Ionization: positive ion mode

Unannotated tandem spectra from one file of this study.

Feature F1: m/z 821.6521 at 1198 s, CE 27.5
strong (>30%): 57.070 67.054 81.070 95.085 102.127 184.073 264.268 821.651

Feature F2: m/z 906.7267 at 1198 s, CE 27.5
strong (>30%): 67.054 69.070 71.085 79.054 81.070 83.085 93.070 95.085 97.102 107.085 109.101 121.101 158.964 159.117 184.073 226.950 545.800

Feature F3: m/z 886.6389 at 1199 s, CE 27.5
strong (>30%): 67.054 69.070 71.085 79.054 81.070 83.085 88.076 88.112 93.070 95.085 105.070 107.085 109.101 119.085 121.101 133.101 177.127 219.174 575.498 577.515

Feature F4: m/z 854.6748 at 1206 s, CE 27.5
strong (>30%): 60.056 60.081

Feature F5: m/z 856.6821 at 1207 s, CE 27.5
strong (>30%): 60.056 60.081

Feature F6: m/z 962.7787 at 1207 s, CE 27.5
strong (>30%): 67.054 69.070 79.054 81.070 91.054 93.070 95.085 105.070 107.085 109.101 117.070 119.085 121.101 131.085 133.101 135.116 143.085 313.272 601.513 603.534
medium (5-30%): 145.100

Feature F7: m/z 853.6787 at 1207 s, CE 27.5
strong (>30%): 60.056 60.081

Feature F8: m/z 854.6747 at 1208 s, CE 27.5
strong (>30%): 60.056 60.081

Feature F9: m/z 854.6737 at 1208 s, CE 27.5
strong (>30%): 60.056 60.081

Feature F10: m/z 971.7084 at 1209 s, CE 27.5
strong (>30%): 74.096 79.054 81.070 91.054 93.070 95.085 102.128 105.070 107.086 117.070 119.086 643.469
medium (5-30%): 86.096 131.085 669.486 971.694

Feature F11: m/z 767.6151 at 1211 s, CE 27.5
strong (>30%): 67.054 81.070 95.085 184.073

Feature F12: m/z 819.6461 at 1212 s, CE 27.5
strong (>30%): 57.001 57.070 67.054 69.070 74.096 79.054 81.070 93.070 95.085 97.100 109.101 117.071 135.037 157.104 184.073 310.236 314.875 365.361
medium (5-30%): 71.085 83.085 85.101 107.085 133.101 154.077 199.118 309.966 656.916

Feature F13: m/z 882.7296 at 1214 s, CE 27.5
strong (>30%): 88.076
medium (5-30%): 67.054 88.112 486.033

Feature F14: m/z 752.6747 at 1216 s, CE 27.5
strong (>30%): 59.061

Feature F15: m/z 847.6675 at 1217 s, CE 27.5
strong (>30%): 67.054 81.070 91.054 93.070 95.085 102.127 184.073 847.662

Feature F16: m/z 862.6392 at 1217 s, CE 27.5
strong (>30%): 67.054 71.085 79.054 81.070 95.085 97.101 105.070 109.101 121.101 135.116 179.143 277.215 549.481 551.505 589.478

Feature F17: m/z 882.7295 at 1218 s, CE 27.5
strong (>30%): 88.076
medium (5-30%): 81.070 88.112 95.085

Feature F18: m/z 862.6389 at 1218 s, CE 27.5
strong (>30%): 67.054 71.085 79.054 81.070 93.070 95.085 109.101 121.101 135.116 179.143 277.215 551.501 589.480

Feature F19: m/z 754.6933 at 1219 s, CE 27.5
strong (>30%): 59.061 60.056 60.081

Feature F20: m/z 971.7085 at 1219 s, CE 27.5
strong (>30%): 74.096 79.054 81.070 91.054 93.070 95.085 102.128 105.069
medium (5-30%): 643.467 971.703

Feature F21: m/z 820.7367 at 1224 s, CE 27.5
strong (>30%): 74.096
medium (5-30%): 524.430

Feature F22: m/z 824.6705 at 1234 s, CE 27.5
strong (>30%): 67.054 81.070 86.096 95.085 184.073
medium (5-30%): 146.981 824.666

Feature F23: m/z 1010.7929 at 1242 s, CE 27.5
strong (>30%): 98.341 98.348

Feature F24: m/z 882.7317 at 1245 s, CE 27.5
strong (>30%): 81.070 100.855 207.783 208.202 249.797 313.237 502.918

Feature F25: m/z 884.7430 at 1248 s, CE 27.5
strong (>30%): 98.344
medium (5-30%): 408.335

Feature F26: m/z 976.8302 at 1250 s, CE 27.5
strong (>30%): 102.128

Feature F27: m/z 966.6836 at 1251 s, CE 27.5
strong (>30%): 67.054 69.070 71.085 79.054 81.070 83.085 91.054 93.070 95.085 102.128 105.070 107.085 109.101 117.070 119.085 121.101 131.085 898.690

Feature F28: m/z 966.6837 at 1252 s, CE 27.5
strong (>30%): 67.054 69.070 71.085 79.054 81.070 83.085 91.054 93.070 95.085 102.127 105.069 107.085 109.101 117.070 119.085 121.101 131.085 133.101 898.704
medium (5-30%): 97.101 135.116

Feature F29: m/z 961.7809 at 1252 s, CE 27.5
strong (>30%): 88.075 88.112
medium (5-30%): 98.344

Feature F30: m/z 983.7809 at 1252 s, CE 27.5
strong (>30%): 88.075 88.112 95.085

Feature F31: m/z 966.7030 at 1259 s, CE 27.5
strong (>30%): 67.054 69.070 79.054 81.070 88.076 88.112 91.054 93.070 95.085 105.069 107.085 109.101 119.085 121.101 131.086 145.101
medium (5-30%): 133.101 143.085

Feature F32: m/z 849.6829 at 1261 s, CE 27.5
strong (>30%): 67.054 69.070 71.085 74.096 79.054 81.070 83.085 93.070 95.085 102.127 107.085 109.101 121.101 184.073 293.226 311.236 521.453
medium (5-30%): 131.085

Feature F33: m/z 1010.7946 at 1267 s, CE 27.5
strong (>30%): 874.696

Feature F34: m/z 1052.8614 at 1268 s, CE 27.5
strong (>30%): 102.127

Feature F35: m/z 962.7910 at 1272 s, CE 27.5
strong (>30%): 67.054 69.070 74.096 79.054 81.070 83.085 88.112 91.054 93.070 95.085 97.101 107.085 109.101 119.086 121.101 135.117 603.537
medium (5-30%): 117.070 131.085 133.101 195.118 274.061

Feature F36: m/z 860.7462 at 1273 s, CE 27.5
strong (>30%): 60.056 60.081

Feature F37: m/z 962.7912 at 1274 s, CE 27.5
strong (>30%): 67.054 69.070 74.096 79.054 81.070 83.085 91.054 93.070 95.085 97.101 105.070 109.101 121.101 189.074

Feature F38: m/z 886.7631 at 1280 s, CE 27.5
strong (>30%): 98.343 295.414 512.983 575.509

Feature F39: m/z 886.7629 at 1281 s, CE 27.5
strong (>30%): 67.054 76.997 95.085 134.879 179.143 221.113 277.216 279.013 332.865 433.848 551.499 575.504 638.256 659.559 831.276 850.086

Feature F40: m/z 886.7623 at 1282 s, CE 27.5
strong (>30%): 74.096 81.070 95.086 199.193 229.154 265.019 266.983 277.215 301.733 575.506 605.217 678.597
